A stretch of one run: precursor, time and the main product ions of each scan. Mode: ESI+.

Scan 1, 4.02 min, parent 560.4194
141.0129 | 2%; 149.0924 | 3%; 166.0922 | 3%; 170.1303 | 15%; 398.3411 | 2%; 398.3651 | 7%; 525.3705 | 2%; 542.4460 | 2%; 542.4657 | 2%; 560.4133 | 100%

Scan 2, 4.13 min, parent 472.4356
59.0636 | 18%; 60.0818 | 4%; 88.1134 | 4%; 100.1111 | 4%; 101.1151 | 3%; 102.1286 | 100%; 227.2036 | 11%; 301.1398 | 4%; 352.2646 | 8%; 353.2502 | 5%; 373.3945 | 3%; 389.1800 | 3%; 391.3974 | 7%; 409.3979 | 10%; 409.4177 | 3%; 413.2652 | 83%; 414.2687 | 98%; 427.3017 | 5%; 437.3912 | 6%; 455.3061 | 4%; 455.3400 | 4%

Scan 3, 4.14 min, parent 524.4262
116.1107 | 3%; 151.0781 | 3%; 184.0714 | 7%; 279.1959 | 7%; 293.2086 | 5%; 307.2267 | 6%; 321.2440 | 6%; 335.2650 | 4%; 363.3003 | 5%; 419.3517 | 27%; 461.3643 | 14%; 471.4217 | 3%; 479.3728 | 100%; 489.4270 | 5%; 506.3634 | 5%; 524.4211 | 24%

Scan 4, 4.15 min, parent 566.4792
88.1133 | 33%; 175.1483 | 1%; 369.3525 | 46%; 479.3705 | 4%; 548.4334 | 2%; 566.4771 | 100%

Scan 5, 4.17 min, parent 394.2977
59.0646 | 2%; 88.1151 | 4%; 133.0893 | 4%; 149.0259 | 19%; 150.0284 | 27%; 151.0257 | 15%; 151.0355 | 6%; 152.0303 | 13%; 168.0379 | 5%; 169.0390 | 3%; 170.0420 | 6%; 183.1142 | 5%; 195.1227 | 17%; 229.9388 | 7%; 240.1632 | 4%; 265.1396 | 3%; 281.1617 | 3%; 282.1843 | 3%; 311.1597 | 4%; 352.2100 | 3%; 377.3378 | 13%; 394.2990 | 100%

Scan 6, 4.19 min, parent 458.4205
59.0687 | 5%; 88.1131 | 100%; 155.0301 | 5%; 173.0434 | 8%; 286.1772 | 11%; 391.3438 | 5%; 397.2948 | 7%; 398.2962 | 68%; 423.3818 | 9%; 441.3172 | 25%; 441.3388 | 8%; 441.3779 | 17%; 458.4244 | 89%

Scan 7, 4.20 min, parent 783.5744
184.0729 | 11%; 393.2997 | 23%; 393.3245 | 2%; 393.3792 | 1%; 413.2679 | 13%; 677.8336 | 1%; 698.4055 | 1%; 723.4014 | 3%; 723.4356 | 6%; 739.4351 | 3%; 752.3793 | 1%; 765.5235 | 3%; 766.4591 | 1%; 783.5650 | 100%

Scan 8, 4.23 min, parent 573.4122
59.0636 | 10%; 111.0919 | 2%; 182.1616 | 1%; 183.1452 | 1%; 293.2135 | 1%; 295.2239 | 4%; 301.2143 | 3%; 413.2657 | 4%; 415.2594 | 2%; 425.2210 | 1%; 443.3488 | 1%; 491.1857 | 1%; 513.3294 | 2%; 515.3076 | 2%; 520.4333 | 2%; 520.4802 | 1%; 537.4641 | 4%; 555.4513 | 3%; 556.4241 | 1%; 556.4551 | 1%; 556.4750 | 1%; 573.4113 | 100%

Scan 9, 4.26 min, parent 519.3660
129.1025 | 7%; 129.1292 | 2%; 177.0515 | 7%; 335.1644 | 4%; 347.2834 | 2%; 347.2992 | 6%; 413.2590 | 11%; 436.2721 | 4%; 459.3383 | 13%; 501.3549 | 57%; 519.3596 | 100%

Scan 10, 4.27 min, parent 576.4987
279.2322 | 28%; 523.4501 | 7%; 541.4610 | 18%; 559.4712 | 100%; 576.4960 | 54%

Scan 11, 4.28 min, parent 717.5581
184.0732 | 30%; 327.2489 | 1%; 463.3325 | 19%; 597.4075 | 2%; 619.4013 | 2%; 619.4185 | 1%; 643.4118 | 2%; 699.5027 | 2%; 699.5460 | 6%; 700.3896 | 1%; 717.5569 | 100%

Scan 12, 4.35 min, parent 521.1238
207.0229 | 6%; 207.0354 | 37%; 223.0618 | 69%; 281.0515 | 100%; 283.0452 | 10%; 297.0891 | 6%; 299.0769 | 7%; 334.8550 | 25%; 503.1076 | 26%; 504.3065 | 17%

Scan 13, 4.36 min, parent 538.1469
190.9995 | 4%; 207.0318 | 52%; 223.0623 | 95%; 265.0197 | 4%; 281.0507 | 100%; 297.0831 | 12%; 299.0618 | 14%; 326.9640 | 3%; 341.0185 | 4%; 415.0374 | 4%; 503.1029 | 9%; 521.1183 | 39%; 538.1424 | 37%

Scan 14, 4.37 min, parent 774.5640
184.0727 | 18%; 756.5504 | 54%; 774.5568 | 100%

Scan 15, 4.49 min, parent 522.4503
88.1135 | 84%; 132.1381 | 12%; 360.3192 | 5%; 361.3205 | 3%; 416.2807 | 3%; 427.3693 | 6%; 429.1013 | 4%; 435.3514 | 4%; 445.3726 | 9%; 460.2720 | 4%; 462.3000 | 4%; 487.3840 | 20%; 504.3357 | 3%; 522.4485 | 100%

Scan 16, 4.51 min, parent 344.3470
98.9855 | 9%; 152.0626 | 6%; 174.9931 | 9%; 215.0267 | 8%; 251.0013 | 6%; 251.0478 | 4%; 327.0097 | 17%; 327.0780 | 100%; 327.2063 | 11%; 344.3507 | 98%

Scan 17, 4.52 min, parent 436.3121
71.0873 | 3%; 113.1337 | 5%; 149.0224 | 94%; 167.0330 | 16%; 261.1489 | 7%; 279.1586 | 14%; 376.2847 | 7%; 391.2840 | 100%

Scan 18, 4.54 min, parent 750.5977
184.0737 | 6%; 413.2669 | 100%; 750.5905 | 17%

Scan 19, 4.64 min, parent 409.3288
57.0731 | 3%; 121.0271 | 3%; 149.0230 | 100%; 150.0258 | 54%; 167.0335 | 7%; 168.0365 | 8%; 261.1448 | 4%; 279.1670 | 4%; 280.1637 | 10%; 391.2783 | 5%; 392.2870 | 79%; 409.3258 | 14%

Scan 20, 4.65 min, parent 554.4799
59.0650 | 11%; 88.1150 | 100%; 128.9473 | 5%; 321.2740 | 4%; 379.3488 | 20%; 381.3238 | 7%; 413.2632 | 21%; 421.3680 | 5%; 427.3924 | 9%; 431.3523 | 9%; 465.3361 | 15%; 501.4460 | 10%; 501.4714 | 9%; 511.3825 | 8%; 519.4605 | 18%; 519.4787 | 21%; 519.5018 | 18%; 537.3774 | 11%; 537.4540 | 16%

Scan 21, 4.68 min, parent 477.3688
59.0632 | 49%; 86.1008 | 3%; 88.1103 | 4%; 137.0570 | 5%; 250.1813 | 5%; 417.1597 | 8%; 477.3701 | 100%

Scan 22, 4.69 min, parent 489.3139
189.0306 | 3%; 204.9706 | 3%; 265.0582 | 14%; 317.1014 | 13%; 321.1230 | 38%; 321.1457 | 3%; 377.1589 | 8%; 377.1862 | 50%; 377.2139 | 5%; 433.2257 | 5%; 433.2483 | 13%; 433.2637 | 5%; 471.3347 | 2%; 489.3116 | 100%

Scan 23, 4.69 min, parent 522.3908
86.1001 | 1%; 102.1397 | 1%; 111.1147 | 1%; 132.1397 | 5%; 155.0137 | 1%; 165.0945 | 1%; 184.0703 | 2%; 263.1264 | 1%; 350.3792 | 22%; 368.3843 | 16%; 369.1197 | 2%; 427.3418 | 2%; 427.3612 | 5%; 445.3679 | 5%; 448.3585 | 3%; 479.3307 | 1%; 487.3762 | 11%; 504.3791 | 11%; 522.3895 | 100%

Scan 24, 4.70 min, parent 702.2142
207.0320 | 5%; 223.0635 | 18%; 266.9987 | 14%; 281.0509 | 22%; 297.0822 | 13%; 315.0933 | 4%; 341.0181 | 34%; 355.0701 | 72%; 371.1016 | 69%; 429.0890 | 54%; 445.1203 | 50%; 503.1106 | 2%; 519.1387 | 5%; 651.1483 | 2%; 667.1738 | 16%; 685.1833 | 3%; 702.2137 | 100%

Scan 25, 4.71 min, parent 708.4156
88.1137 | 16%; 357.0697 | 1%; 359.0698 | 1%; 375.0944 | 1%; 433.0824 | 1%; 435.0828 | 1%; 708.4147 | 100%

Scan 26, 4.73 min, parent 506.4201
88.1137 | 83%; 102.1363 | 4%; 265.0623 | 4%; 306.2048 | 3%; 321.1277 | 7%; 377.1847 | 15%; 418.3650 | 5%; 428.3631 | 15%; 433.2390 | 4%; 433.2578 | 6%; 446.3770 | 18%; 453.2193 | 10%; 489.2969 | 14%; 489.3166 | 14%; 506.4240 | 100%

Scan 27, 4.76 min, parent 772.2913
88.1128 | 30%; 184.0702 | 45%; 184.0787 | 12%; 687.3942 | 3%; 712.1679 | 16%; 714.5635 | 9%; 721.5092 | 13%; 754.5199 | 32%; 755.6063 | 6%; 772.2945 | 100%

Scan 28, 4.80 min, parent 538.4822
59.0636 | 3%; 74.1012 | 2%; 88.1139 | 14%; 102.1287 | 3%; 165.0904 | 3%; 167.0667 | 2%; 433.3701 | 4%; 451.2456 | 4%; 461.2853 | 2%; 478.2003 | 3%; 480.2743 | 2%; 485.3759 | 2%; 485.4350 | 2%; 497.2872 | 5%; 502.4485 | 2%; 503.3638 | 3%; 503.3823 | 7%; 503.4408 | 6%; 521.3684 | 3%; 521.3853 | 3%; 521.4554 | 2%; 538.4817 | 100%

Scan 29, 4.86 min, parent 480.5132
88.1127 | 17%; 89.1169 | 7%; 137.0581 | 4%; 167.0683 | 5%; 337.3432 | 5%; 385.3461 | 8%; 399.3648 | 5%; 403.3618 | 15%; 417.3728 | 15%; 427.3577 | 9%; 445.3680 | 100%; 463.3782 | 47%; 480.5126 | 31%

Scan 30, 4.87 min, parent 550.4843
88.1137 | 42%; 165.0922 | 5%; 318.1034 | 1%; 429.4033 | 2%; 433.3740 | 2%; 468.3626 | 2%; 487.3986 | 2%; 490.2531 | 8%; 497.4019 | 4%; 515.4388 | 3%; 515.4644 | 2%; 550.4811 | 100%

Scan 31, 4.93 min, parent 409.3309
57.0730 | 3%; 71.0897 | 7%; 121.0298 | 5%; 149.0238 | 98%; 150.0276 | 62%; 151.0778 | 8%; 165.0905 | 8%; 167.0342 | 13%; 168.0367 | 6%; 177.0931 | 10%; 191.1099 | 4%; 195.1000 | 7%; 201.1191 | 5%; 279.1569 | 11%; 280.1658 | 19%; 293.2120 | 6%; 308.1916 | 6%; 321.2415 | 3%; 335.2585 | 3%; 391.3157 | 10%; 392.2910 | 100%; 409.3298 | 54%

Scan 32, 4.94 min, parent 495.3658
102.1293 | 4%; 125.0584 | 8%; 153.0574 | 14%; 169.0455 | 6%; 301.1389 | 5%; 381.3193 | 5%; 381.3381 | 4%; 413.2383 | 4%; 413.2687 | 100%; 419.3521 | 43%; 495.3707 | 55%

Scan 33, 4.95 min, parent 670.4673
105.0699 | 8%; 129.0587 | 2%; 280.0898 | 3%; 280.1821 | 2%; 385.2926 | 8%; 505.3521 | 2%; 519.3367 | 3%; 519.3734 | 4%; 529.4140 | 1%; 533.4861 | 2%; 543.4671 | 3%; 607.4629 | 2%; 607.4820 | 3%; 608.3033 | 3%; 610.2943 | 2%; 610.3606 | 2%; 625.4093 | 21%; 653.4153 | 1%; 653.5092 | 1%; 653.5344 | 2%; 670.4686 | 100%

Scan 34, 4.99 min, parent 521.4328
59.0637 | 24%; 88.1140 | 5%; 102.1330 | 2%; 151.0755 | 1%; 184.0667 | 1%; 270.2812 | 1%; 337.1847 | 1%; 372.0969 | 1%; 401.3476 | 2%; 416.3686 | 11%; 434.2864 | 1%; 438.2300 | 2%; 438.2728 | 2%; 503.4044 | 2%; 504.3064 | 3%; 521.4297 | 100%

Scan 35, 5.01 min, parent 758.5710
184.0734 | 14%; 515.4642 | 3%; 638.4533 | 1%; 639.4553 | 8%; 697.5124 | 1%; 697.5333 | 3%; 698.5284 | 39%; 700.4902 | 2%; 758.5611 | 100%

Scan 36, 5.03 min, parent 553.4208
59.0635 | 100%; 81.0728 | 3%; 88.1169 | 7%; 169.1053 | 5%; 251.2006 | 17%; 357.7585 | 34%; 493.3612 | 24%; 499.4460 | 24%; 517.4619 | 24%; 523.3832 | 54%; 535.4761 | 55%; 536.4016 | 8%

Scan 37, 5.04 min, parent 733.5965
184.0737 | 29%; 675.5444 | 100%; 733.5972 | 16%

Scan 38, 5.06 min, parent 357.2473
59.0679 | 2%; 86.0937 | 3%; 88.1114 | 3%; 162.9464 | 29%; 184.0754 | 4%; 222.0150 | 5%; 236.2441 | 17%; 239.1346 | 8%; 264.2667 | 5%; 294.2161 | 2%; 298.1840 | 1%; 348.2483 | 30%; 357.2514 | 100%

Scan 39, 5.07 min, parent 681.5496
468.4736 | 3%; 474.4662 | 2%; 492.4779 | 1%; 498.4880 | 17%; 622.4771 | 32%; 681.5526 | 100%

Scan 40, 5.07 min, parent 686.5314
184.0729 | 28%; 474.4724 | 4%; 514.4575 | 21%; 638.4531 | 36%; 639.4623 | 3%; 675.5412 | 100%; 676.5406 | 3%; 676.5693 | 4%; 686.5236 | 24%

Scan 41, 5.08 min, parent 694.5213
236.2438 | 1%; 253.2567 | 1%; 280.2580 | 1%; 448.7783 | 2%; 474.4686 | 7%; 492.4780 | 10%; 579.5352 | 23%; 602.9829 | 1%; 628.4214 | 1%; 654.3902 | 1%; 654.4211 | 2%; 664.9797 | 8%; 665.4865 | 1%; 692.3361 | 1%; 694.5193 | 100%

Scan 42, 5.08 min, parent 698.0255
514.4601 | 70%; 515.4628 | 46%; 638.1752 | 3%; 638.4520 | 100%; 639.4525 | 86%; 698.0288 | 17%

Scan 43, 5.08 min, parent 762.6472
184.0733 | 25%; 675.5454 | 100%; 745.5126 | 4%; 762.6529 | 6%

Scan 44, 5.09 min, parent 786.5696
184.0739 | 35%; 701.4758 | 4%; 728.5225 | 100%; 755.4903 | 3%; 768.6127 | 5%; 769.5183 | 4%

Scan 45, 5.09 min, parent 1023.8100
184.0707 | 14%; 500.5045 | 6%; 501.4863 | 4%; 518.4874 | 10%; 518.5129 | 4%; 519.4955 | 33%; 633.5160 | 3%; 638.4279 | 3%; 638.4581 | 18%; 675.5209 | 17%; 675.5507 | 92%; 676.5435 | 16%; 681.5491 | 6%; 697.5266 | 100%; 698.5270 | 30%; 843.5934 | 9%; 1005.6260 | 6%; 1005.6570 | 48%; 1023.8030 | 25%

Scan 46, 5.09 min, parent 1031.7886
184.0762 | 1%; 429.3802 | 1%; 474.4626 | 5%; 638.4646 | 2%; 681.5768 | 2%; 694.5066 | 13%; 697.4929 | 1%; 697.5264 | 7%; 698.5195 | 2%; 698.5463 | 2%; 699.5296 | 2%; 713.4833 | 1%; 786.0825 | 1%; 837.4736 | 4%; 1028.5040 | 2%; 1031.7815 | 100%

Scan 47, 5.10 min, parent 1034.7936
514.4538 | 7%; 638.4467 | 20%; 697.5227 | 100%; 698.5383 | 11%; 1034.7903 | 48%

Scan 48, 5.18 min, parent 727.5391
125.0004 | 1%; 184.0731 | 12%; 185.0785 | 1%; 469.2738 | 1%; 518.4891 | 1%; 540.4869 | 2%; 541.4778 | 1%; 542.4856 | 1%; 543.4825 | 2%; 544.4672 | 3%; 544.4931 | 1%; 664.4678 | 3%; 667.4790 | 1%; 668.4706 | 16%; 707.6028 | 1%; 709.5387 | 1%; 709.5690 | 2%; 727.5453 | 100%

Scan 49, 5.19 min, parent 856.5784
184.0731 | 11%; 185.0690 | 1%; 575.5218 | 1%; 633.4086 | 1%; 671.5025 | 2%; 701.5440 | 1%; 711.4996 | 1%; 723.5383 | 1%; 724.5462 | 4%; 739.5253 | 1%; 752.4935 | 1%; 753.5202 | 1%; 755.5536 | 4%; 798.5621 | 16%; 824.5781 | 2%; 826.4942 | 1%; 838.5521 | 2%; 838.5738 | 3%; 856.5747 | 100%

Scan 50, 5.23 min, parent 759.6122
184.0733 | 26%; 701.5582 | 100%; 759.6088 | 18%

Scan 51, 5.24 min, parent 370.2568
59.0635 | 1%; 86.0999 | 3%; 88.1166 | 2%; 118.9218 | 4%; 136.9300 | 2%; 162.9480 | 24%; 173.1263 | 2%; 180.9588 | 2%; 222.0220 | 8%; 262.2526 | 14%; 358.2374 | 1%; 361.2525 | 18%; 370.2581 | 100%

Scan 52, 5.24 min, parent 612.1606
207.0324 | 15%; 223.0637 | 24%; 265.0195 | 4%; 266.9955 | 8%; 281.0513 | 100%; 297.0831 | 60%; 299.0623 | 10%; 355.0695 | 94%; 371.1046 | 5%; 373.0814 | 8%; 595.1349 | 21%; 612.1619 | 63%

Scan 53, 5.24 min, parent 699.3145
184.0736 | 52%; 516.4702 | 11%; 516.4943 | 16%; 522.1384 | 8%; 595.1696 | 50%; 638.1424 | 6%; 639.1557 | 100%; 639.1887 | 37%; 640.4378 | 24%

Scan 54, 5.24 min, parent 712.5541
184.0727 | 35%; 500.4767 | 3%; 518.5021 | 3%; 540.4750 | 23%; 664.4671 | 33%; 665.4631 | 3%; 701.5576 | 100%; 702.5639 | 8%; 712.5436 | 44%

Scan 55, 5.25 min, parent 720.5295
184.0732 | 3%; 185.0799 | 1%; 280.2633 | 1%; 313.1373 | 1%; 391.2786 | 1%; 461.7853 | 1%; 500.4872 | 5%; 518.4943 | 8%; 636.4019 | 1%; 654.3870 | 1%; 680.4321 | 3%; 690.9987 | 5%; 691.4896 | 2%; 718.2285 | 1%; 720.5371 | 100%

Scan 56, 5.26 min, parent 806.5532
184.0731 | 23%; 550.3535 | 2%; 606.4102 | 2%; 660.4545 | 2%; 661.4681 | 49%; 662.4792 | 2%; 690.4645 | 2%; 706.4648 | 2%; 724.5421 | 6%; 748.5481 | 4%; 760.5524 | 3%; 806.5569 | 100%

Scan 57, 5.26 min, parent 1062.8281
184.0713 | 17%; 540.4757 | 4%; 575.5100 | 4%; 664.4670 | 13%; 665.4736 | 4%; 680.4551 | 3%; 699.5445 | 3%; 701.5576 | 100%; 702.5745 | 4%; 723.5499 | 98%; 724.5355 | 22%; 724.5562 | 5%; 1062.8263 | 65%

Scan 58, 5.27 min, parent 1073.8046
540.4782 | 5%; 664.4717 | 15%; 723.5427 | 100%; 724.5437 | 9%; 1073.8182 | 58%

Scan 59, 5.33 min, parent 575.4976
57.0737 | 1%; 84.0850 | 1%; 95.0931 | 1%; 109.1039 | 1%; 143.1557 | 1%; 144.1554 | 1%; 413.2709 | 9%; 540.4056 | 3%; 575.5045 | 100%

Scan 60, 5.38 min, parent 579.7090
59.0635 | 5%; 88.1137 | 65%; 279.2318 | 11%; 404.3531 | 5%; 420.3465 | 8%; 430.3663 | 5%; 434.3630 | 22%; 438.3741 | 5%; 461.3964 | 14%; 462.4062 | 34%; 480.3793 | 5%; 508.4585 | 15%; 519.4227 | 5%; 525.4570 | 7%; 526.4699 | 36%; 543.4626 | 16%; 543.5114 | 5%; 544.4805 | 49%; 561.5016 | 22%; 562.4884 | 45%; 564.4460 | 14%; 579.7097 | 100%

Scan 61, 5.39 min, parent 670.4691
119.0853 | 18%; 267.2682 | 5%; 413.3271 | 14%; 515.3720 | 10%; 519.3693 | 4%; 533.3823 | 21%; 653.4390 | 100%; 670.4673 | 62%

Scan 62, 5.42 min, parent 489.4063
59.0637 | 100%; 98.1034 | 9%; 99.0949 | 5%; 177.0930 | 28%; 204.9720 | 13%; 317.1068 | 49%; 429.3845 | 38%

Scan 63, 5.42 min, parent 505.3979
59.0635 | 81%; 115.0894 | 12%; 167.0707 | 7%; 445.3573 | 6%; 463.3880 | 15%; 505.4037 | 100%

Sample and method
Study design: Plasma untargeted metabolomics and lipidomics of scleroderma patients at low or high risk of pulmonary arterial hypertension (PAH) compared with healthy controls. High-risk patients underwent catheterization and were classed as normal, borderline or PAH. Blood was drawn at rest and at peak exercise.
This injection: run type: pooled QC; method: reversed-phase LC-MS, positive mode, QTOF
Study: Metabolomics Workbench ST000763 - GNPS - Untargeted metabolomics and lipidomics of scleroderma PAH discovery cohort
